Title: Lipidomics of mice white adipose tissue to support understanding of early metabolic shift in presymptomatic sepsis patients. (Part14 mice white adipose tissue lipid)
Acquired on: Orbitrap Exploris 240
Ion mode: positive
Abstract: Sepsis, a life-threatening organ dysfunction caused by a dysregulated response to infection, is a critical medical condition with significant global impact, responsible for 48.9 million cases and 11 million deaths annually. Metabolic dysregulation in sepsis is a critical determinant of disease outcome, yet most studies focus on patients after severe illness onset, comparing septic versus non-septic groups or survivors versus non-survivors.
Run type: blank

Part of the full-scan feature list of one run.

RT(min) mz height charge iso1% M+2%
16.34 464.131 1.3e5 - - -
16.34 836.958 1.3e5 - - -
16.34 869.644 1.3e5 - - -
16.34 758.666 1.3e5 - - -
16.34 777.574 1.2e5 - - -
16.34 535.335 1.2e5 - - -
16.34 695.022 1.2e5 - - -
16.34 584.358 1.0e5 - - -
16.34 239.102 9.8e4 - - -
16.34 744.653 9.7e4 - - -
16.34 557.445 9.1e4 - - -
16.34 615.488 8.5e4 - - -
16.35 570.547 2.1e5 - - -
16.35 774.563 2.1e5 - - -
16.35 720.874 2.1e5 - - -
16.35 919.731 2.0e5 1 85 -
16.35 892.713 1.8e5 - - -
16.35 818.598 1.8e5 - - -
16.35 628.499 1.8e5 - - -
16.35 584.473 1.8e5 - - -
16.35 643.484 1.7e5 - - -
16.35 660.489 1.7e5 - - -
16.35 753.063 1.7e5 2 111 -
16.35 896.720 1.6e5 - - -
16.35 964.710 1.5e5 - - -
16.35 759.677 1.5e5 - - -
16.35 510.399 1.4e5 - - -
16.35 1072.298 1.4e5 - - -
16.35 211.144 1.3e5 - - -
16.35 672.493 1.2e5 - - -
16.35 765.574 1.2e5 - - -
16.35 608.385 1.2e5 - - -
16.35 584.438 1.2e5 - - -
16.35 382.316 1.2e5 - - -
16.35 607.459 1.1e5 - - -
16.35 646.474 1.1e5 - - -
16.35 356.909 1.1e5 - - -
16.35 952.578 1.1e5 - - -
16.35 304.896 1.0e5 - - -
16.35 425.914 8.9e4 - - -
16.35 430.914 8.9e4 - - -
16.35 212.143 7.6e4 - - -
16.37 824.768 2.2e5 1 76 -
16.37 759.567 2.0e5 - - -
16.37 572.437 1.8e5 - - -
16.37 672.411 1.5e5 - - -
16.37 740.554 1.4e5 - - -
16.37 731.535 1.4e5 - - -
16.37 843.813 1.3e5 - - -
16.37 335.279 1.2e5 - - -
16.37 602.448 1.1e5 - - -
16.37 856.636 1.1e5 - - -
16.37 636.479 1.0e5 - - -
16.37 736.500 1.0e5 - - -
16.37 327.008 8.4e4 - - -
16.37 305.912 8.3e4 - - -
16.38 701.527 1.8e5 - - -
16.38 426.343 1.5e5 - - -
16.38 662.833 1.2e5 - - -
16.38 587.366 1.1e5 - - -
16.39 817.668 2.2e5 1 78 -
16.39 779.234 8.5e4 - - -
16.40 803.590 9.2e4 - - -
16.40 413.267 5.2e4 - - -
16.41 827.710 1.6e5 - - -
16.41 617.467 7.4e4 - - -
16.41 843.684 7.2e4 - - -
16.41 1071.793 5.5e4 - - -
16.41 652.412 5.3e4 - - -
16.42 895.716 1.9e5 - - -
16.42 878.817 1.5e5 - - -
16.42 916.833 1.5e5 1 58 -
16.42 869.700 1.3e5 - - -
16.42 875.652 7.8e4 - - -
16.42 721.207 6.9e4 - - -
16.42 569.434 6.2e4 - - -
16.42 554.427 6.1e4 - - -
16.42 911.664 6.0e4 - - -
16.42 920.558 5.8e4 - - -
16.43 904.832 2.3e5 1 51 -
16.43 905.757 2.1e5 1 75 -
16.43 956.865 2.1e5 1 69 24
16.43 921.732 1.4e5 1 68 -
16.43 690.500 8.4e4 - - -
16.43 942.847 7.9e4 1 69 -
16.43 1043.770 5.6e4 - - -
16.43 914.675 5.5e4 - - -
16.44 820.277 6.7e4 - - -
16.44 998.288 6.2e4 - - -
16.45 1175.331 8.6e4 2 115 -
16.45 568.348 5.8e4 - - -
16.45 851.785 5.2e4 - - -
16.46 480.426 6.3e4 - - -
16.46 587.868 5.8e4 - - -
16.47 369.428 5.6e4 - - -
16.49 764.785 8.3e4 - - -
16.49 956.210 7.4e4 - - -
16.49 840.625 5.7e4 - - -
16.49 757.648 5.0e4 - - -
16.50 662.498 8.0e4 - - -
16.51 701.410 6.9e4 - - -
16.51 757.556 5.4e4 - - -
16.51 775.565 5.3e4 - - -
16.52 831.684 1.8e5 1 56 -
16.52 273.167 6.0e4 - - -
16.52 848.627 5.1e4 - - -
16.53 841.726 9.9e4 1 51 -
16.53 643.151 8.1e4 - - -
16.53 687.507 7.0e4 - - -
16.53 956.710 6.4e4 - - -
16.53 876.532 6.4e4 - - -
16.53 985.730 6.2e4 - - -
16.53 836.219 5.3e4 - - -
16.53 857.700 5.1e4 - - -
16.54 806.592 8.8e4 - - -
16.54 784.572 8.3e4 - - -
16.54 837.291 7.5e4 - - -
16.54 864.798 6.6e4 - - -
16.54 623.804 6.2e4 - - -
16.54 711.398 5.4e4 - - -
16.55 301.141 7.7e4 - - -
16.55 975.763 6.2e4 - - -
16.55 809.591 5.4e4 - - -
16.55 743.678 5.3e4 - - -
16.56 862.785 1.0e5 1 61 -
16.56 573.359 8.0e4 - - -
16.56 1010.896 6.6e4 1 85 -
16.57 954.834 1.6e5 1 72 -
16.57 682.180 1.0e5 - - -
16.57 959.788 9.8e4 1 57 -
16.57 894.662 6.1e4 - - -
16.57 480.426 5.5e4 - - -
16.57 893.836 5.5e4 - - -
16.57 549.918 5.3e4 - - -
16.57 999.289 5.3e4 - - -
16.60 477.301 6.0e4 - - -
16.60 464.431 5.5e4 - - -
16.60 847.617 5.3e4 - - -
16.60 673.415 5.2e4 - - -
16.61 1024.621 6.2e4 - - -
16.61 853.249 5.2e4 - - -
16.62 749.548 8.6e4 - - -
16.63 439.382 6.0e4 - - -
16.63 469.296 5.9e4 - - -
16.63 573.441 5.0e4 - - -
16.64 447.118 6.1e4 - - -
16.64 875.986 6.1e4 - - -
16.64 624.139 5.7e4 - - -
16.64 551.345 5.3e4 - - -
16.65 540.411 7.4e4 - - -
16.65 1250.349 6.8e4 - - -
16.65 798.927 6.4e4 - - -
16.65 480.157 5.5e4 - - -
16.65 631.393 5.3e4 - - -
16.66 686.505 8.1e4 - - -
16.66 565.855 6.4e4 - - -
16.66 772.567 6.1e4 - - -
16.67 871.715 2.0e5 1 71 -
16.67 897.731 1.8e5 1 80 -
16.67 892.833 1.6e5 1 72 -
16.67 681.845 9.3e4 - - -
16.67 617.467 7.4e4 - - -
16.67 695.521 5.8e4 - - -
16.67 257.197 5.3e4 - - -
16.68 918.850 2.0e5 1 38 -
16.68 923.746 2.0e5 1 55 26
16.68 944.863 1.3e5 1 69 -
16.68 700.427 1.1e5 - - -
16.68 893.545 1.0e5 - - -
16.68 811.604 9.0e4 - - -
16.68 762.562 8.4e4 2 75 -
16.68 817.943 7.1e4 - - -
16.68 930.848 6.5e4 - - -
16.68 1042.770 6.4e4 - - -
16.68 819.598 5.7e4 - - -
16.68 920.558 5.5e4 - - -
16.68 604.790 5.5e4 - - -
16.68 865.797 5.3e4 - - -
16.68 498.452 5.2e4 - - -
16.68 652.412 5.1e4 - - -
16.68 1101.315 5.0e4 - - -
16.69 797.929 8.9e4 - - -
16.69 776.572 8.4e4 - - -
16.69 898.667 7.7e4 - - -
16.69 853.250 6.8e4 - - -
16.69 491.309 5.6e4 - - -
16.69 965.714 5.0e4 - - -
16.69 607.959 5.0e4 - - -
16.71 688.520 7.3e4 - - -
16.71 521.829 6.9e4 - - -
16.71 661.495 6.7e4 - - -
16.71 953.041 5.8e4 - - -
16.71 571.429 5.7e4 - - -
16.72 914.347 5.6e4 - - -
16.73 745.547 1.1e5 - - -
16.73 663.166 6.5e4 - - -
16.73 1287.360 5.5e4 1 80 -
16.74 601.472 4.9e4 - - -
16.75 287.200 6.3e4 - - -
16.75 218.920 6.2e4 - - -
16.75 425.914 6.1e4 - - -
16.76 815.596 6.8e4 - - -
16.76 933.693 6.4e4 - - -
16.76 549.918 6.3e4 - - -
16.76 604.456 5.3e4 - - -
16.77 859.715 9.3e4 1 60 -
16.77 835.222 7.9e4 - - -
16.77 832.608 6.8e4 - - -
16.77 786.577 5.4e4 - - -
16.77 728.659 5.4e4 - - -
16.79 894.664 6.3e4 - - -
16.79 1043.771 6.0e4 - - -
16.79 1090.743 5.7e4 - - -
16.79 636.981 5.4e4 - - -
16.79 281.052 5.1e4 - - -
16.81 843.742 2.2e5 1 68 -
16.81 711.398 7.3e4 - - -
16.81 584.438 5.8e4 - - -
16.81 1071.793 5.6e4 - - -
16.82 277.910 7.0e4 - - -
16.82 372.244 6.1e4 - - -
16.83 274.274 1.8e5 - - -
16.83 864.800 1.6e5 1 62 -
16.83 702.537 1.2e5 - - -
16.83 920.864 1.2e5 - - -
16.83 759.672 1.1e5 - - -
16.83 980.595 1.0e5 - - -
16.83 624.138 1.0e5 - - -
16.83 425.365 1.0e5 - - -
16.83 789.578 9.2e4 - - -
16.83 447.346 7.1e4 - - -
16.83 744.547 6.9e4 - - -
16.83 695.518 5.8e4 - - -
16.84 338.342 2.1e5 - - -
16.84 798.593 1.3e5 - - -
16.84 386.378 1.3e5 - - -
16.84 780.232 1.2e5 - - -
16.84 818.595 1.2e5 - - -
16.84 656.401 9.9e4 - - -
16.84 683.601 9.5e4 - - -
16.84 786.700 9.3e4 - - -
16.84 380.337 8.9e4 - - -
16.84 251.047 8.7e4 - - -
16.84 631.194 8.6e4 - - -
16.84 717.441 8.6e4 - - -
16.84 612.375 8.2e4 - - -
16.84 350.254 8.0e4 - - -
16.84 869.757 7.5e4 - - -
16.84 744.653 7.3e4 - - -
16.84 333.300 7.3e4 - - -
16.84 978.762 7.2e4 - - -
16.84 732.616 6.8e4 - - -
16.84 800.716 6.3e4 - - -
16.84 656.495 6.3e4 - - -
16.84 666.001 6.1e4 - - -
16.84 624.236 5.9e4 - - -
16.84 491.309 5.9e4 - - -
16.84 609.882 5.7e4 - - -
16.84 1043.272 5.7e4 - - -
16.84 792.574 5.4e4 - - -
16.85 203.086 2.0e5 - - -
16.85 731.740 2.0e5 - - -
16.85 753.558 1.8e5 - - -
16.85 717.725 1.8e5 - - -
16.85 992.741 1.5e5 - - -
16.85 1007.724 1.4e5 - - -
16.85 665.460 1.4e5 - - -
16.85 1361.352 1.3e5 - - -
16.85 527.435 1.2e5 - - -
16.85 836.619 1.2e5 - - -
16.85 782.577 1.2e5 - - -
16.85 796.740 1.1e5 - - -
16.85 690.500 1.1e5 - - -
16.85 243.211 1.1e5 - - -
16.85 779.235 1.1e5 - - -
16.85 406.121 1.0e5 - - -
16.85 745.457 9.6e4 - - -
16.85 728.535 9.2e4 - - -
16.85 1040.633 9.1e4 - - -
16.85 768.562 8.3e4 - - -
16.85 389.112 8.2e4 - - -
16.85 424.897 8.2e4 - - -
16.85 853.249 8.1e4 - - -
16.85 684.611 8.0e4 - - -
16.85 403.353 7.9e4 - - -
16.85 639.659 7.7e4 - - -
16.85 712.646 7.7e4 - - -
16.85 227.450 7.3e4 - - -
16.85 321.264 7.2e4 - - -
16.85 568.349 6.6e4 - - -
16.85 999.290 6.3e4 - - -
16.85 1159.358 5.9e4 - - -
16.85 520.436 5.7e4 - - -
16.86 722.582 2.0e5 - - -
16.86 732.547 1.4e5 - - -
16.86 936.569 1.3e5 1 66 -
16.86 761.467 1.2e5 - - -
16.86 464.374 1.1e5 - - -
16.86 1353.244 1.1e5 - - -
16.86 419.316 1.1e5 - - -
16.86 598.453 1.0e5 - - -
16.86 391.284 9.9e4 - - -
16.86 498.452 9.2e4 - - -
16.86 856.306 9.2e4 3 97 -
16.86 439.382 9.1e4 - - -
16.86 642.479 8.7e4 - - -
16.86 788.680 8.6e4 - - -
16.86 305.303 7.3e4 - - -
16.86 767.561 7.2e4 - - -
16.86 688.520 6.9e4 - - -
16.86 615.454 5.7e4 - - -
16.86 488.301 5.5e4 - - -
16.86 953.582 5.5e4 - - -
16.87 811.105 1.4e5 2 61 -
16.87 537.535 8.6e4 - - -
16.87 453.344 8.4e4 - - -
16.87 1013.749 7.3e4 - - -
16.87 279.159 7.2e4 - - -
16.87 679.627 7.0e4 - - -
16.87 604.456 5.4e4 - - -
16.88 492.405 6.9e4 - - -
16.88 914.676 6.6e4 - - -
16.88 770.565 5.6e4 - - -
16.88 865.529 5.5e4 - - -
16.88 686.202 5.3e4 - - -
16.89 742.675 8.7e4 - - -
16.89 601.374 5.7e4 - - -
16.90 749.548 7.6e4 - - -
16.90 746.560 7.0e4 - - -
16.91 755.553 6.5e4 - - -
16.91 898.668 5.4e4 - - -
16.92 624.138 7.4e4 - - -
16.94 960.894 9.7e4 1 78 -
16.94 643.151 7.3e4 - - -
16.94 565.855 6.6e4 - - -
16.94 921.867 5.6e4 - - -
16.95 934.879 2.3e5 1 59 21
16.95 873.731 2.3e5 1 59 -
16.95 904.831 1.6e5 1 64 -
16.95 883.772 1.5e5 1 59 -
16.95 899.745 7.4e4 - - -
16.95 784.574 5.8e4 - - -
16.95 300.202 5.2e4 - - -
16.96 909.787 1.1e5 1 69 -
16.96 832.609 6.7e4 - - -
16.96 925.762 5.8e4 - - -
16.96 477.301 5.4e4 - - -
16.96 710.520 5.0e4 - - -
16.97 834.616 6.6e4 - - -
16.97 894.662 6.4e4 - - -
16.97 1043.769 5.3e4 - - -
16.97 906.260 5.3e4 - - -
16.98 807.590 7.8e4 - - -
16.98 788.578 7.4e4 - - -
16.98 652.411 5.4e4 - - -
16.98 631.393 5.3e4 - - -
16.98 615.454 5.1e4 - - -
16.99 743.545 6.7e4 - - -
16.99 788.681 5.7e4 - - -
16.99 920.558 5.4e4 - - -
16.99 224.063 5.1e4 - - -
17.00 777.577 8.8e4 - - -
17.00 469.393 6.8e4 - - -
17.00 653.409 5.8e4 - - -
17.00 892.298 5.7e4 - - -
17.00 888.652 5.7e4 - - -
17.00 836.622 5.5e4 - - -
17.00 762.563 4.9e4 - - -
17.01 759.902 8.4e4 - - -
17.01 779.579 6.9e4 - - -
17.02 782.582 7.6e4 - - -
17.02 1000.289 5.3e4 - - -
17.02 604.790 5.1e4 - - -
17.03 923.883 6.4e4 - - -
17.03 956.708 5.6e4 - - -
17.03 683.601 5.0e4 - - -
17.05 866.817 1.8e5 - - -
17.05 1159.357 6.4e4 - - -
17.05 743.678 5.5e4 - - -
17.05 636.980 5.2e4 - - -
17.05 760.547 5.2e4 - - -
17.06 871.773 7.5e4 - - -
17.06 792.575 7.2e4 - - -
17.06 687.508 6.2e4 - - -
17.06 500.379 5.3e4 - - -
17.07 780.570 7.6e4 - - -
17.07 1043.272 6.7e4 - - -
17.08 762.561 7.6e4 - - -
17.08 754.553 5.1e4 - - -
17.09 732.447 6.6e4 - - -
17.09 789.483 6.2e4 - - -
17.09 226.159 6.1e4 - - -
17.09 892.832 6.0e4 - - -
17.09 848.628 6.0e4 - - -
17.10 953.377 6.2e4 - - -
17.10 584.359 5.0e4 - - -
17.10 345.898 5.0e4 - - -
17.11 305.912 7.7e4 - - -
17.11 876.640 5.7e4 - - -
17.11 898.667 5.7e4 - - -
